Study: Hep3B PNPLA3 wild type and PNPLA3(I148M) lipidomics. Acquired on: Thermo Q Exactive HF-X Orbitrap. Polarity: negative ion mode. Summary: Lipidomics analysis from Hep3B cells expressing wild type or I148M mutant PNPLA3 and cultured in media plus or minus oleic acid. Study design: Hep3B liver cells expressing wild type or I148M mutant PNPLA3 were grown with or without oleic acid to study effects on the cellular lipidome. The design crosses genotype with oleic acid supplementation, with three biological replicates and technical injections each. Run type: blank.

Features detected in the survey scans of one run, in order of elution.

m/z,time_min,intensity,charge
691.555,15.19,1.7e4,-
525.490,15.21,2.6e4,-
210.884,15.21,2.2e4,-
241.108,15.21,1.5e4,-
201.940,15.21,1.2e4,-
396.891,15.22,2.2e4,-
271.228,15.22,1.6e4,-
336.942,15.22,1.5e4,-
800.614,15.22,1.3e4,-
593.588,15.24,1.7e4,-
273.034,15.24,1.6e4,-
280.055,15.24,1.5e4,-
295.952,15.24,1.4e4,-
333.096,15.24,1.3e4,-
579.572,15.25,2.3e4,-
508.876,15.25,2.2e4,-
845.536,15.25,1.5e4,-
229.090,15.25,1.5e4,-
242.498,15.27,2.8e4,-
576.864,15.27,1.9e4,-
216.981,15.27,1.6e4,-
290.866,15.28,1.8e4,-
743.634,15.30,3.2e4,-
242.906,15.30,1.9e4,-
239.903,15.30,1.8e4,-
430.069,15.30,1.6e4,-
841.629,15.31,2.4e4,-
858.575,15.31,2.1e4,-
512.477,15.31,1.7e4,-
717.612,15.33,2.0e4,-
390.871,15.33,1.4e4,-
696.506,15.34,1.8e4,-
203.936,15.34,1.7e4,-
364.881,15.34,1.4e4,-
233.936,15.34,1.4e4,-
670.865,15.34,1.2e4,-
258.918,15.36,2.4e4,-
356.924,15.36,2.3e4,-
294.982,15.36,2.1e4,-
540.508,15.36,2.0e4,-
552.545,15.36,1.5e4,-
221.154,15.37,2.0e4,-
229.108,15.37,1.9e4,-
243.124,15.37,1.8e4,-
226.985,15.37,1.6e4,-
311.223,15.37,1.6e4,-
650.868,15.39,2.2e4,-
340.203,15.39,2.0e4,-
394.893,15.39,1.5e4,-
559.440,15.39,1.5e4,-
797.646,15.40,2.1e4,-
210.992,15.40,1.8e4,-
374.907,15.40,1.7e4,-
488.893,15.40,1.4e4,-
260.036,15.42,2.2e4,-
322.887,15.42,2.1e4,-
550.865,15.42,1.7e4,-
500.438,15.42,1.3e4,-
332.922,15.43,2.8e4,-
285.207,15.43,2.3e4,-
233.155,15.43,1.8e4,-
576.864,15.45,2.7e4,-
243.160,15.45,2.3e4,-
618.851,15.45,2.1e4,-
604.873,15.45,1.8e4,-
470.972,15.45,1.4e4,-
691.557,15.46,2.4e4,-
727.601,15.46,2.4e4,-
499.157,15.46,2.1e4,-
493.463,15.46,2.1e4,-
248.888,15.46,1.9e4,-
507.478,15.46,1.8e4,-
402.985,15.46,1.8e4,-
233.990,15.46,1.7e4,-
497.458,15.46,1.7e4,-
272.861,15.46,1.6e4,-
799.569,15.48,2.0e4,-
262.912,15.49,1.9e4,-
330.036,15.49,1.8e4,-
857.573,15.51,3.0e4,-
696.506,15.51,2.3e4,-
692.856,15.51,2.1e4,-
230.986,15.52,2.4e4,-
215.092,15.52,1.8e4,-
676.882,15.52,1.7e4,-
290.866,15.52,1.6e4,-
1075.885,15.54,2.5e4,-
295.952,15.54,2.1e4,-
553.521,15.55,2.0e4,-
277.145,15.55,1.8e4,-
426.404,15.55,1.8e4,-
826.638,15.57,2.2e4,-
468.897,15.57,2.2e4,-
472.918,15.57,1.8e4,-
201.940,15.57,1.6e4,-
512.477,15.57,1.5e4,-
398.913,15.58,1.7e4,-
306.919,15.60,2.5e4,-
228.963,15.60,2.2e4,-
797.646,15.60,2.0e4,-
